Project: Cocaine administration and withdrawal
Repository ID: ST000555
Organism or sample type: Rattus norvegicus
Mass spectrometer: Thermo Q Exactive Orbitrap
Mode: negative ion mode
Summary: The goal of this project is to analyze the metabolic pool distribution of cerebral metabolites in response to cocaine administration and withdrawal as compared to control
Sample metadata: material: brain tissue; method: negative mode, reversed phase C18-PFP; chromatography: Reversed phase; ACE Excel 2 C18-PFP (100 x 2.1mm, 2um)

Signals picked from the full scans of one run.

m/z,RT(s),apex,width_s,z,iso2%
674.7,370,1.2e4,7,1,-
636.8,370,1.1e4,3,-,-
964.9,370,1.1e4,7,-,-
391.3,370,1.0e4,2,-,-
993.8,370,9.7e3,9,-,-
715.7,370,7.9e3,4,-,-
362.4,370,7.5e3,4,-,-
701.7,370,6.5e3,9,-,-
932.8,370,6.4e3,4,-,-
322.4,370,6.3e3,10,-,-
257.3,370,6.1e3,8,-,-
996.5,370,6.0e3,6,-,-
577.7,370,5.2e3,6,-,-
513.5,370,5.2e3,10,-,-
867.4,370,5.1e3,5,-,-
324.4,371,2.7e4,3,-,-
287.3,371,2.3e4,3,1,-
978.6,371,2.1e4,4,-,-
731.5,371,1.7e4,3,-,-
945.6,371,1.4e4,5,-,-
783.8,371,1.1e4,4,-,-
319.2,371,9.1e3,3,-,-
985.4,371,8.3e3,9,-,-
308.5,371,7.3e3,7,-,-
197.1,371,5.8e3,5,-,-
808.4,371,4.7e4,14,-,-
956.9,371,3.6e4,4,-,-
810.6,371,3.3e4,16,-,-
864.1,371,3.1e4,6,1,-
417.3,371,2.8e4,3,1,13
726.7,371,2.4e4,15,-,-
955.7,371,2.2e4,9,-,-
849.3,371,2.0e4,5,-,-
822.3,371,1.9e4,7,-,-
790.7,371,1.8e4,4,-,-
927.1,371,1.4e4,7,-,-
812.6,371,1.4e4,12,-,-
329.4,371,1.4e4,3,-,-
943.8,371,1.3e4,2,-,-
880.9,371,1.3e4,5,-,-
622.8,371,1.1e4,9,-,-
879.3,371,9.2e3,5,-,-
933.7,371,8.5e3,5,-,-
990.8,371,8.1e3,6,1,-
853.9,371,7.0e3,4,-,-
477.6,371,6.1e3,5,-,-
914.3,372,3.4e4,6,-,-
553.5,372,1.9e4,2,1,-
369.4,372,1.8e4,3,-,-
184.1,372,1.1e4,17,-,-
595.5,372,1.0e4,4,-,-
691.5,372,9.4e3,4,-,-
745.8,372,7.1e3,6,-,-
854.7,372,6.4e3,2,-,-
685.6,372,6.2e3,3,-,-
973.4,372,1.2e4,6,-,-
930.0,372,1.1e4,5,-,-
950.0,372,1.1e4,8,-,-
806.4,372,1.0e4,8,-,-
995.8,372,8.3e3,11,-,-
714.8,372,6.6e3,9,-,-
105.0,372,5.1e3,10,-,-
894.3,373,3.2e4,14,-,-
978.2,373,2.4e4,5,-,-
915.0,373,2.3e4,4,-,-
899.1,373,1.7e4,8,-,-
911.2,373,1.5e4,7,-,-
883.3,373,1.4e4,4,-,-
970.7,373,1.4e4,7,-,-
960.0,373,1.4e4,7,-,-
842.4,373,9.6e3,4,-,-
840.1,373,8.9e3,9,-,-
748.9,373,7.9e3,5,-,-
994.9,373,7.9e3,11,-,-
796.5,373,6.4e3,6,-,-
479.7,373,6.1e3,4,-,-
896.1,373,4.1e4,11,-,-
977.0,373,2.1e4,3,-,-
821.6,373,2.1e4,13,-,-
930.5,373,1.8e4,3,-,-
700.7,373,1.6e4,2,-,-
441.2,373,1.5e4,2,-,-
425.4,373,1.4e4,2,-,-
829.7,373,1.3e4,4,-,-
968.0,373,8.7e3,4,-,-
813.6,373,8.5e3,4,-,-
442.4,373,8.2e3,3,-,-
820.3,373,7.6e3,4,-,-
675.6,373,7.3e3,2,-,-
426.3,373,6.4e3,4,-,-
670.5,373,6.3e3,6,-,-
652.6,373,5.4e3,3,-,-
984.4,373,5.4e3,6,-,-
774.9,373,5.3e3,3,-,-
671.7,373,5.2e3,7,-,-
939.3,374,1.6e4,5,1,-
952.4,374,1.5e4,12,1,-
966.0,374,1.3e4,4,-,-
999.6,374,1.1e4,5,-,-
816.7,374,9.4e3,4,1,-
828.9,374,8.1e3,4,-,-
841.5,374,7.6e3,6,-,-
752.7,374,7.4e3,3,-,-
962.1,374,6.1e3,4,-,-
747.8,374,5.9e3,5,-,-
934.4,374,5.2e3,7,-,-
958.0,374,3.9e4,6,-,-
822.2,374,2.6e4,3,1,-
979.9,374,2.5e4,4,1,-
938.3,374,1.5e4,4,-,-
950.9,374,1.3e4,3,-,-
730.2,374,1.3e4,6,-,-
856.6,374,1.2e4,4,-,-
448.5,374,1.2e4,2,-,-
936.2,374,1.2e4,5,-,-
596.4,374,8.5e3,5,-,-
969.5,374,7.3e3,11,-,-
749.7,374,6.2e3,1,-,-
746.7,374,5.7e3,6,-,-
787.6,374,5.5e3,4,-,-
708.4,374,5.4e3,4,-,-
686.8,374,5.2e3,5,-,-
205.2,374,5.1e3,10,-,-
354.3,374,2.4e4,2,-,-
822.7,374,2.0e4,4,-,-
980.9,374,1.4e4,5,-,-
906.4,374,1.0e4,2,-,-
974.3,374,1.0e4,3,1,-
854.4,374,9.9e3,2,-,-
922.3,374,9.3e3,5,-,-
693.2,374,8.8e3,4,-,-
917.7,374,8.6e3,5,1,-
983.7,374,8.4e3,5,-,-
818.5,374,7.0e3,7,-,-
839.5,374,7.0e3,4,-,-
731.9,374,6.4e3,4,-,-
793.5,374,5.8e3,7,-,-
373.0,375,2.6e4,3,1,-
329.1,375,1.9e4,3,-,-
998.4,375,1.6e4,3,-,-
396.8,375,1.5e4,1,-,-
372.1,375,1.4e4,2,-,-
992.8,375,1.3e4,4,-,-
807.6,375,1.1e4,2,-,-
908.7,375,1.0e4,4,-,-
961.4,375,8.1e3,5,-,-
837.9,375,7.6e3,2,-,-
996.1,375,6.5e3,6,1,-
748.5,375,6.4e3,3,-,-
686.0,375,5.1e3,3,-,-
339.4,375,2.0e4,3,1,-
951.3,375,1.5e4,3,-,-
941.0,375,1.5e4,11,-,-
928.6,375,1.2e4,4,-,-
837.2,375,9.8e3,3,-,-
868.0,375,9.2e3,8,-,-
985.9,375,8.7e3,5,-,-
962.7,375,6.9e3,5,-,-
843.4,375,5.8e3,2,-,-
286.8,376,1.5e4,5,-,-
167.0,376,1.1e4,8,-,-
264.7,376,9.3e3,6,-,-
796.1,376,8.7e3,3,-,-
948.6,376,7.8e3,3,1,-
753.6,376,6.8e3,4,-,-
969.8,376,6.2e3,5,-,-
295.1,376,6.0e3,3,-,-
778.9,376,5.8e3,2,-,-
742.1,376,5.2e3,4,-,-
277.2,376,5.2e3,4,-,-
334.6,376,2.4e4,2,1,-
440.1,376,8.3e3,6,-,-
264.9,376,6.2e3,4,-,-
730.8,376,5.2e3,1,-,-
401.0,377,4.0e4,4,-,-
356.7,377,3.4e4,5,1,9
484.6,377,2.5e4,5,1,-
250.7,377,2.3e4,6,-,-
272.8,377,2.0e4,6,-,-
506.9,377,1.9e4,4,-,-
370.7,377,1.3e4,5,-,-
612.9,377,1.3e4,3,-,-
378.8,377,1.2e4,5,-,-
419.0,377,7.4e3,6,-,-
389.9,377,6.1e3,4,-,-
189.0,377,6.1e3,7,-,-
144.9,377,2.2e4,8,1,-
440.6,377,2.1e4,5,1,-
334.8,377,2.0e4,5,-,-
228.8,377,1.7e4,7,-,-
101.0,377,1.6e4,10,-,-
347.9,377,1.0e4,3,-,-
348.7,377,7.2e3,4,-,-
185.0,378,1.4e4,11,-,-
206.8,378,6.6e3,6,-,-
436.9,378,7.2e3,5,-,-
454.6,378,6.2e3,4,-,-
522.2,379,6.5e3,5,-,-
500.6,380,5.1e3,2,-,-
313.1,446,7.6e3,2,-,-
